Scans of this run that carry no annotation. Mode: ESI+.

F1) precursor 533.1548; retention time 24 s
381.069 [24] 363.097 [89] 363.058 [33] 362.097 [1000] 354.099 [38] 353.091 [375] 344.086 [122] 332.082 [35] 323.081 [29] 322.054 [25] 321.051 [140] 293.067 [20] 281.071 [284] 279.039 [143] 273.067 [40] 272.065 [428] 263.058 [193] 261.029 [83] 254.052 [28] 251.059 [47] 242.051 [49] 219.015 [22] 200.044 [154] 191.038 [386] 182.034 [243] 170.035 [57]

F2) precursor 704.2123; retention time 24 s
366.109 [65] 365.105 [1000] 363.101 [24] 362.096 [281] 353.091 [50] 325.113 [43] 163.060 [129] 145.050 [45]

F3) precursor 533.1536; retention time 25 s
423.086 [22] 405.069 [24] 381.071 [37] 363.099 [123] 363.064 [25] 362.096 [1000] 354.095 [32] 353.091 [453] 344.084 [68] 332.088 [44] 323.082 [30] 321.047 [113] 282.074 [30] 281.072 [263] 279.040 [103] 273.064 [25] 272.064 [436] 263.059 [363] 261.026 [109] 251.058 [25] 242.056 [46] 233.045 [21] 219.019 [25] 209.046 [25] 200.044 [270] 191.039 [419] 182.033 [254] 173.029 [30] 170.035 [41] 161.029 [28] 97.029 [44]

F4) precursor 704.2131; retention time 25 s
366.108 [61] 365.105 [1000] 363.101 [21] 362.096 [281] 353.091 [56] 325.112 [42] 272.065 [24] 163.060 [110] 145.050 [46]

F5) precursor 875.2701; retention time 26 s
534.158 [21] 533.656 [41] 533.155 [139] 364.095 [26] 363.098 [64] 362.096 [1000] 353.092 [44]

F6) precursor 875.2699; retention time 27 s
534.157 [22] 533.657 [40] 533.155 [116] 363.101 [69] 362.096 [1000] 353.092 [45]

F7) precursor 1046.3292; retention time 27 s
534.155 [82] 533.656 [187] 533.155 [447] 365.105 [201] 363.097 [85] 362.097 [1000] 353.095 [28] 343.124 [80] 325.111 [62] 163.061 [56]

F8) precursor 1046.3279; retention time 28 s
534.159 [80] 533.656 [192] 533.154 [468] 365.105 [166] 363.098 [92] 362.097 [1000] 343.126 [32] 325.115 [70] 163.061 [38]

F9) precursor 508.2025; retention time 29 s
365.103 [119] 167.089 [140] 167.058 [34] 166.086 [1000] 163.059 [41] 149.058 [84] 145.050 [63] 138.058 [33] 121.082 [81] 120.081 [995] 103.056 [44]

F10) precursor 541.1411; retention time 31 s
399.044 [70] 397.042 [737] 380.032 [68] 379.030 [487] 365.101 [81] 361.069 [135] 352.076 [76] 337.017 [219] 319.010 [228] 307.018 [104] 297.016 [77] 295.013 [356] 289.002 [211] 281.050 [151] 278.999 [100] 278.005 [301] 277.056 [68] 276.999 [1000] 275.004 [71] 271.044 [114] 258.991 [88] 253.036 [65] 241.007 [65] 240.978 [86] 234.985 [214] 232.976 [79] 216.981 [240] 199.970 [66] 199.026 [142] 186.972 [124] 175.969 [65] 174.971 [72] 163.062 [155] 145.048 [127] 127.041 [165] 99.056 [77]

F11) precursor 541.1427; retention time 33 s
397.043 [496] 383.022 [69] 380.044 [103] 379.035 [387] 372.086 [73] 370.082 [92] 365.097 [158] 362.096 [68] 337.025 [338] 331.012 [70] 319.023 [75] 307.016 [71] 302.008 [110] 301.012 [95] 295.011 [182] 289.004 [75] 281.053 [107] 279.005 [182] 277.000 [1000] 276.015 [127] 275.007 [136] 271.047 [161] 250.038 [71] 234.992 [217] 228.982 [118] 216.980 [112] 215.013 [68] 208.030 [119] 198.967 [73] 174.972 [90] 163.056 [69] 154.011 [84] 145.050 [188] 140.068 [69] 97.030 [146] 91.039 [188]

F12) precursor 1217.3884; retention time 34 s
877.294 [26] 876.296 [96] 705.212 [41] 704.713 [58] 704.216 [87] 534.657 [33] 534.155 [140] 533.657 [335] 533.222 [21] 533.155 [923] 366.107 [27] 365.111 [131] 363.101 [115] 362.097 [1000] 360.150 [34] 343.128 [98] 325.109 [61] 163.059 [56]

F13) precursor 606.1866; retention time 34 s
435.129 [205] 427.854 [43] 384.087 [39] 381.074 [52] 365.098 [39] 364.088 [40] 363.098 [366] 363.064 [47] 362.096 [1000] 353.093 [349] 349.089 [52] 325.077 [40] 321.052 [101] 315.026 [38] 304.091 [84] 291.038 [41] 281.073 [276] 279.044 [43] 274.067 [45] 273.074 [68] 272.061 [156] 264.070 [299] 263.057 [118] 261.026 [108] 255.073 [62] 200.046 [142] 191.039 [124] 189.005 [38] 183.045 [48] 182.034 [101] 170.030 [55] 143.020 [46] 85.029 [58]

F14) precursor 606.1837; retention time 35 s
436.128 [46] 435.123 [178] 406.124 [46] 397.039 [39] 362.097 [1000] 355.084 [35] 354.095 [61] 353.092 [236] 344.093 [85] 324.059 [97] 321.054 [70] 302.073 [50] 290.075 [35] 282.071 [40] 281.074 [66] 279.046 [36] 272.062 [232] 267.153 [50] 265.069 [59] 264.071 [336] 263.064 [147] 256.058 [55] 224.045 [40] 219.033 [38] 218.096 [41] 201.003 [35] 200.043 [101] 191.040 [470] 186.117 [46] 182.038 [58] 164.066 [47] 152.026 [65] 149.019 [34] 138.060 [43]

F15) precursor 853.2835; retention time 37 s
513.178 [48] 512.167 [214] 511.163 [1000] 508.167 [31] 435.658 [21] 366.142 [106] 365.112 [29] 204.085 [218] 186.075 [38] 168.064 [31] 163.061 [29] 138.059 [25]

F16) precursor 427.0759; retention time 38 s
329.957 [47] 321.051 [79] 314.201 [45] 307.037 [75] 302.055 [38] 297.050 [102] 279.039 [1000] 262.033 [67] 261.029 [427] 242.041 [38] 237.028 [43] 227.043 [44] 219.017 [203] 213.006 [75] 201.007 [205] 195.016 [102] 192.038 [141] 190.017 [65] 189.004 [275] 185.012 [89] 184.065 [67] 182.997 [51] 182.039 [55] 179.026 [52] 177.029 [57] 177.005 [90] 170.998 [232] 161.011 [41] 159.001 [164] 154.040 [40] 146.998 [41] 143.013 [42] 140.985 [59] 131.990 [44] 98.979 [66]

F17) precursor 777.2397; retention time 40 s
609.169 [54] 534.661 [52] 533.164 [63] 436.122 [80] 436.029 [53] 435.128 [990] 435.021 [193] 434.024 [86] 433.022 [390] 417.002 [67] 415.046 [138] 398.049 [82] 397.043 [169] 381.072 [62] 379.030 [86] 365.102 [220] 364.088 [92] 363.096 [210] 362.097 [1000] 356.711 [56] 353.092 [61] 344.119 [55] 344.076 [55] 337.027 [188] 332.092 [48] 321.050 [71] 295.016 [66] 288.997 [93] 283.064 [68] 278.008 [73] 276.999 [154] 272.063 [142] 264.067 [304] 234.987 [57] 163.061 [51] 157.092 [47]

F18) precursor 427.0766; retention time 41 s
427.071 [60] 363.088 [68] 321.056 [83] 320.963 [62] 297.040 [46] 281.041 [120] 280.039 [42] 279.038 [1000] 263.062 [57] 262.034 [107] 261.028 [636] 255.037 [71] 237.031 [208] 219.019 [147] 213.017 [111] 207.014 [101] 201.008 [196] 198.007 [46] 194.970 [52] 191.039 [73] 191.015 [57] 190.987 [48] 188.996 [59] 187.004 [58] 179.033 [44] 170.995 [217] 161.028 [64] 161.009 [59] 159.001 [47] 147.027 [49] 110.972 [47]

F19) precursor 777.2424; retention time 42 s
761.132 [51] 619.135 [49] 577.009 [48] 556.163 [62] 492.104 [51] 466.057 [53] 436.130 [127] 435.130 [466] 435.014 [160] 434.022 [115] 433.024 [202] 432.913 [52] 415.046 [66] 408.035 [51] 399.054 [63] 398.041 [75] 397.045 [360] 365.100 [137] 363.106 [68] 362.099 [1000] 353.094 [125] 341.094 [60] 337.028 [83] 321.036 [93] 319.013 [56] 284.069 [71] 277.000 [248] 273.072 [50] 272.062 [68] 263.080 [47] 261.028 [55] 227.000 [46] 204.259 [48] 157.126 [47] 157.048 [70] 127.038 [49]

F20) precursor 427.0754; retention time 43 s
352.932 [55] 322.052 [51] 321.044 [69] 297.047 [151] 280.050 [97] 279.150 [57] 279.039 [1000] 272.060 [85] 261.027 [564] 237.027 [96] 231.019 [83] 222.012 [63] 220.022 [87] 219.022 [134] 213.012 [54] 203.020 [83] 201.006 [162] 199.976 [55] 195.984 [59] 195.015 [137] 192.041 [58] 191.040 [174] 189.006 [297] 185.999 [60] 185.014 [156] 182.995 [76] 182.030 [67] 179.023 [71] 177.013 [159] 174.987 [53] 170.996 [239] 169.010 [77] 167.031 [143] 165.003 [59] 161.029 [71] 135.000 [49]

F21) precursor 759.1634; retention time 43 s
604.155 [110] 603.146 [366] 543.123 [87] 513.106 [51] 493.568 [70] 485.094 [69] 484.118 [110] 483.104 [1000] 476.580 [47] 442.086 [43] 441.521 [61] 438.073 [51] 437.058 [179] 436.059 [76] 435.059 [481] 419.040 [81] 418.054 [72] 417.043 [323] 406.038 [56] 370.046 [41] 365.109 [136] 362.100 [41] 357.063 [45] 323.051 [52] 322.065 [59] 321.113 [45] 321.048 [754] 297.041 [53] 280.048 [52] 279.037 [564] 262.030 [40] 261.031 [226] 255.035 [42] 231.019 [75] 144.980 [47] 138.057 [61]

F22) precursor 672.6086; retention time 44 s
622.032 [118] 565.198 [44] 483.086 [44] 466.116 [47] 454.115 [61] 423.492 [48] 405.072 [50] 393.073 [47] 391.038 [57] 383.066 [74] 381.069 [99] 363.101 [108] 362.095 [1000] 354.358 [58] 354.094 [91] 353.091 [337] 344.080 [72] 343.013 [55] 334.045 [48] 330.011 [54] 323.078 [81] 321.050 [115] 281.072 [158] 277.009 [43] 273.068 [43] 272.064 [337] 263.056 [69] 261.025 [111] 258.061 [44] 254.050 [47] 242.061 [53] 239.049 [47] 200.043 [155] 191.042 [100] 182.033 [94] 159.012 [61]

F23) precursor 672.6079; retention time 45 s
622.024 [60] 534.069 [58] 479.037 [60] 444.050 [54] 406.065 [50] 405.070 [57] 365.108 [76] 363.102 [147] 362.099 [1000] 353.095 [228] 345.092 [58] 344.089 [86] 332.096 [71] 329.034 [64] 321.045 [127] 296.989 [53] 284.027 [63] 281.071 [248] 281.039 [49] 280.051 [55] 279.046 [67] 275.010 [51] 273.064 [82] 272.065 [243] 264.079 [66] 263.056 [105] 261.059 [70] 245.028 [76] 243.015 [80] 242.057 [67] 203.041 [81] 201.036 [60] 200.044 [133] 192.040 [62] 191.037 [335] 182.034 [125]

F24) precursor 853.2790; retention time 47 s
682.595 [50] 648.025 [42] 641.083 [49] 622.457 [41] 618.097 [78] 610.868 [61] 603.180 [43] 601.426 [50] 582.955 [53] 514.174 [59] 513.267 [51] 513.167 [75] 512.171 [170] 511.712 [46] 511.163 [1000] 484.105 [55] 483.113 [55] 462.090 [42] 461.548 [43] 441.007 [57] 436.060 [61] 409.722 [54] 366.134 [137] 365.109 [172] 362.086 [60] 343.118 [40] 337.019 [80] 321.046 [85] 204.084 [160] 186.075 [72]

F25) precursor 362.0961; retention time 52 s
353.098 [168] 347.115 [156] 305.082 [347] 303.151 [146] 295.198 [153] 281.073 [141] 279.039 [1000] 273.029 [175] 263.058 [261] 261.024 [605] 254.934 [187] 237.032 [354] 228.994 [160] 219.020 [285] 215.018 [187] 214.985 [172] 202.018 [175] 201.017 [201] 200.046 [156] 195.020 [153] 191.961 [148] 191.041 [838] 189.007 [316] 170.995 [163] 170.037 [156] 158.998 [263] 153.005 [150] 146.975 [165] 145.048 [270] 145.027 [210] 143.005 [139] 142.963 [229] 128.025 [246] 127.037 [359] 113.008 [170] 110.975 [371]

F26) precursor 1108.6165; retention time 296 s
1016.605 [51] 903.541 [57] 893.484 [85] 781.431 [66] 780.425 [255] 753.438 [59] 663.400 [55] 598.309 [55] 581.291 [99] 556.304 [76] 555.302 [59] 487.270 [94] 484.791 [84] 470.232 [53] 444.245 [58] 436.255 [356] 408.268 [67] 388.163 [73] 346.181 [100] 345.177 [1000] 339.199 [95] 328.146 [54] 327.165 [157] 323.167 [103] 313.194 [53] 257.124 [92] 248.131 [122] 231.110 [67] 230.114 [148] 227.125 [113] 226.118 [703] 213.091 [58] 211.141 [75] 198.124 [220] 183.151 [62] 115.083 [72]

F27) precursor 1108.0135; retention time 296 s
1104.641 [72] 1011.814 [68] 984.327 [67] 952.360 [78] 902.986 [70] 879.485 [100] 816.199 [67] 782.437 [87] 781.438 [168] 780.417 [143] 640.380 [99] 598.304 [102] 556.311 [84] 555.316 [154] 525.758 [69] 487.267 [80] 470.245 [110] 452.284 [103] 436.257 [340] 408.262 [236] 366.150 [74] 346.179 [364] 345.174 [1000] 339.164 [78] 328.148 [99] 327.171 [129] 324.178 [81] 323.170 [120] 282.191 [69] 277.130 [73] 248.126 [128] 230.117 [88] 227.119 [159] 226.118 [529] 211.144 [385] 198.122 [223]

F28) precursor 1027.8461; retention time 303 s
947.520 [143] 873.559 [130] 697.372 [123] 598.310 [174] 554.268 [136] 552.312 [127] 511.282 [286] 508.345 [156] 473.768 [161] 470.239 [140] 466.252 [130] 453.243 [234] 448.231 [156] 440.245 [173] 436.252 [373] 422.235 [125] 388.164 [191] 354.177 [130] 339.204 [212] 327.224 [158] 323.167 [220] 310.211 [137] 309.157 [162] 296.198 [128] 294.175 [133] 252.108 [210] 227.097 [146] 226.155 [268] 226.119 [1000] 212.146 [161] 211.146 [543] 199.144 [808] 197.129 [161] 183.148 [379] 171.152 [323] 169.132 [296]

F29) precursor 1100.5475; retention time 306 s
947.551 [138] 922.488 [135] 905.490 [128] 862.478 [187] 753.436 [129] 697.365 [122] 653.867 [123] 600.312 [117] 572.319 [110] 519.265 [119] 470.240 [147] 453.245 [150] 438.300 [157] 436.253 [341] 426.243 [119] 408.260 [143] 388.162 [111] 356.195 [152] 354.174 [366] 339.198 [125] 328.167 [124] 323.173 [358] 297.197 [129] 257.121 [177] 243.145 [163] 242.153 [136] 226.158 [166] 226.119 [1000] 211.143 [498] 204.088 [119] 199.142 [123] 198.123 [247] 187.142 [121] 184.152 [124] 183.147 [441] 115.087 [118]

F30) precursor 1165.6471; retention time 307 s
1143.644 [315] 1060.623 [224] 1059.625 [326] 1016.065 [173] 955.785 [156] 955.542 [168] 905.472 [146] 893.978 [136] 784.955 [137] 753.442 [135] 697.373 [161] 666.354 [143] 640.882 [195] 640.377 [234] 631.884 [142] 625.376 [141] 624.373 [161] 598.297 [239] 511.289 [284] 487.268 [178] 484.791 [141] 470.247 [221] 437.255 [218] 436.254 [498] 426.231 [145] 354.177 [229] 339.203 [182] 327.168 [205] 323.170 [455] 309.155 [162] 227.123 [135] 226.153 [200] 226.119 [1000] 211.143 [493] 197.126 [165] 183.149 [308]

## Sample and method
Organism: Homo sapiens
Instrument: maXis
Study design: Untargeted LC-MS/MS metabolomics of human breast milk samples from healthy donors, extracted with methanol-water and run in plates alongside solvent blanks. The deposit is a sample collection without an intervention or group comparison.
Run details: material: breast milk; clinical group: healthy; method: positive ESI, C18 RP-UPLC, maXis Impact, 5 uL injection; extract: methanol-water (4:1)
